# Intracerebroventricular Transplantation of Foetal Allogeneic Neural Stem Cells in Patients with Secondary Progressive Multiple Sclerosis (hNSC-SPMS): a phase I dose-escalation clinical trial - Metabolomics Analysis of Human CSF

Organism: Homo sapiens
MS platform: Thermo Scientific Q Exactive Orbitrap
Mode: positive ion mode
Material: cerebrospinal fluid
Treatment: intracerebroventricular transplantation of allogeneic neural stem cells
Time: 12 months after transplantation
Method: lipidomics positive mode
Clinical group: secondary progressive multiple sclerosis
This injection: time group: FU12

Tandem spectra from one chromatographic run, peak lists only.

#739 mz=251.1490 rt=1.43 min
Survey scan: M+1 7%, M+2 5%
59.050[2] 135.080[4] 149.045[15] 167.055[100] 169.034[2] 209.102[15]

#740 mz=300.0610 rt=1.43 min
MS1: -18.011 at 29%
67.995[3] 71.978[2] 91.058[3] 212.961[3] 282.051[6] 284.031[9] 286.028[7] 300.062[100]

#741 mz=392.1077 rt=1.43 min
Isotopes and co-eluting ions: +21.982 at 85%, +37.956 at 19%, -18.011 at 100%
57.993[47] 159.197[51] 281.838[57] 294.778[51] 302.059[100]

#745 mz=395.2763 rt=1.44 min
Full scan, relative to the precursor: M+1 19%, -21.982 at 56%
70.984[31] 72.931[33] 73.085[34] 209.118[58] 340.854[40] 395.275[100]

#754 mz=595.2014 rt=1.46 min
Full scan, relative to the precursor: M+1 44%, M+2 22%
59.061[100] 70.006[51] 102.025[48] 149.095[56] 340.692[60] 502.400[53] 505.772[56]

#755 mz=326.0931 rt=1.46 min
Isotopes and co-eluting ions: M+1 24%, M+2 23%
53.766[13] 54.221[15] 55.858[15] 57.847[13] 100.863[16] 121.631[17] 130.238[16] 145.178[18] 261.030[100] 289.367[18]

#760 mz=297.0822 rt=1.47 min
65.931[1] 73.047[11] 91.058[22] 93.006[2] 102.850[2] 136.888[2] 225.043[18] 248.990[2] 251.006[3] 265.020[7] 266.999[16] 268.977[2] 281.051[31] 281.079[2] 283.030[100]

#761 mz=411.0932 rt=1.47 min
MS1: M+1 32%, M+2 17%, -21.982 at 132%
62.994[1] 64.888[1] 114.040[1] 141.117[2] 385.221[1] 411.093[100]

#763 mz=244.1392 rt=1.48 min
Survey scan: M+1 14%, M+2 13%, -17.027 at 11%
64.999[1] 65.055[2] 86.919[2] 101.009[9] 119.019[100] 137.029[64] 142.035[61] 160.045[26] 161.041[3] 161.066[83] 179.053[3] 179.076[64] 184.081[6] 203.113[3] 221.125[2] 239.934[2]

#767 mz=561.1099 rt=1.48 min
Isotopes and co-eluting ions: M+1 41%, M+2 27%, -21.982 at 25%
64.882[43] 132.024[38] 146.883[41] 309.072[51] 407.366[47] 561.112[100]

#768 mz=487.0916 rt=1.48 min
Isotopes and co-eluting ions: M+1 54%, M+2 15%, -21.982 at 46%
52.070[50] 66.914[48] 101.906[48] 218.118[54] 427.055[100] 471.551[60] 487.091[83]

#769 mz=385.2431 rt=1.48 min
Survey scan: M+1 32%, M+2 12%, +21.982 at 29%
66.964[20] 175.045[100] 232.038[22] 347.029[23] 359.800[24]

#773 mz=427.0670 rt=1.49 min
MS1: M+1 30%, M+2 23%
53.286[74] 62.732[76] 68.798[100] 73.738[72] 75.216[83] 89.711[86] 255.245[100] 257.908[94] 361.782[87]

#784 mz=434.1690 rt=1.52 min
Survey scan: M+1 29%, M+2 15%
69.016[55] 91.058[100] 155.109[54] 205.825[65] 307.075[75] 310.359[74] 385.245[76] 413.036[59]

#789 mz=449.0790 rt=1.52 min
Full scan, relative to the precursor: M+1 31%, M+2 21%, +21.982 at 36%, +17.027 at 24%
73.048[19] 79.971[13] 91.058[100] 93.055[19] 169.053[17] 227.041[19] 344.977[58] 361.024[18] 363.023[50] 380.891[15] 415.034[16] 441.795[14]

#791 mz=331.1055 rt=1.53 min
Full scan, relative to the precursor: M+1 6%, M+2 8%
68.980[42] 89.034[40] 104.873[44] 197.826[43] 229.001[95] 231.246[44] 237.108[39] 247.013[100] 270.320[44]

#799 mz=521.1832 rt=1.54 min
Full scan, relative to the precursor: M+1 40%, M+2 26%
57.344[2] 59.061[100] 92.161[3] 99.304[3] 132.629[2] 133.368[2] 218.641[3] 280.430[2] 285.809[3] 299.058[3] 441.610[3]

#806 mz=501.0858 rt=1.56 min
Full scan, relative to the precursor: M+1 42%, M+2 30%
60.081[60] 92.108[69] 210.851[71] 211.261[81] 298.308[74] 321.127[69] 325.779[77] 340.810[100]

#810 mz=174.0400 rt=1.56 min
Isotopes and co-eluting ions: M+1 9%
71.927[9] 151.024[15] 169.035[100]

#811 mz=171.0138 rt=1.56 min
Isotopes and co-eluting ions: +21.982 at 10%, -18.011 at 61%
72.045[55] 78.902[25] 89.071[48] 171.014[100]

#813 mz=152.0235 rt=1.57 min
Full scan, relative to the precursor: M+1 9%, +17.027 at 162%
96.080[79] 106.922[100] 111.885[79] 144.000[87]

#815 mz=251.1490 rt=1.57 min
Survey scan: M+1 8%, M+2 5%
149.045[11] 167.055[100] 169.035[5] 209.102[19] 228.022[2] 230.001[1]

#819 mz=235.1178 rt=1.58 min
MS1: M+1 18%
79.054[23] 81.014[25] 131.063[27] 169.035[100] 214.939[30]

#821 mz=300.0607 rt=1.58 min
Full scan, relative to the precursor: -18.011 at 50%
73.047[1] 84.035[1] 91.058[2] 267.999[1] 269.996[2] 282.051[6] 284.026[5] 285.033[1] 286.028[13] 300.062[100]

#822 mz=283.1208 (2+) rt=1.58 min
207.031[2] 223.064[60] 225.043[100] 227.022[11] 285.007[2] 285.030[2] 301.059[15]

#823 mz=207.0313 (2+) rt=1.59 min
59.046[3] 84.815[3] 90.769[3] 95.740[3] 99.625[4] 142.146[3] 143.037[7] 167.055[25] 173.568[4] 225.043[100] 227.023[18] 227.041[4]

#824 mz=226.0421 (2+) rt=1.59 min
119.019[2] 120.020[3] 122.316[1] 137.030[1] 138.031[2] 142.035[1] 143.036[5] 154.060[1] 161.047[2] 162.067[2] 180.078[2] 208.034[1] 210.031[1] 226.043[67] 228.041[100] 229.019[2] 230.001[2] 230.021[8] 243.600[1] 248.010[2]

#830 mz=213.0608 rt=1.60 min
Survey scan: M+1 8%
68.519[10] 88.285[11] 91.165[11] 99.703[12] 171.014[57] 171.032[100] 171.048[26]

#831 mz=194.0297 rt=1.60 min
170.035[52] 170.053[52] 171.016[29] 171.032[100]

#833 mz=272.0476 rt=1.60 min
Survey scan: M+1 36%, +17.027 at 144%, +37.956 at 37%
53.377[77] 61.712[100] 70.136[84] 92.173[91]
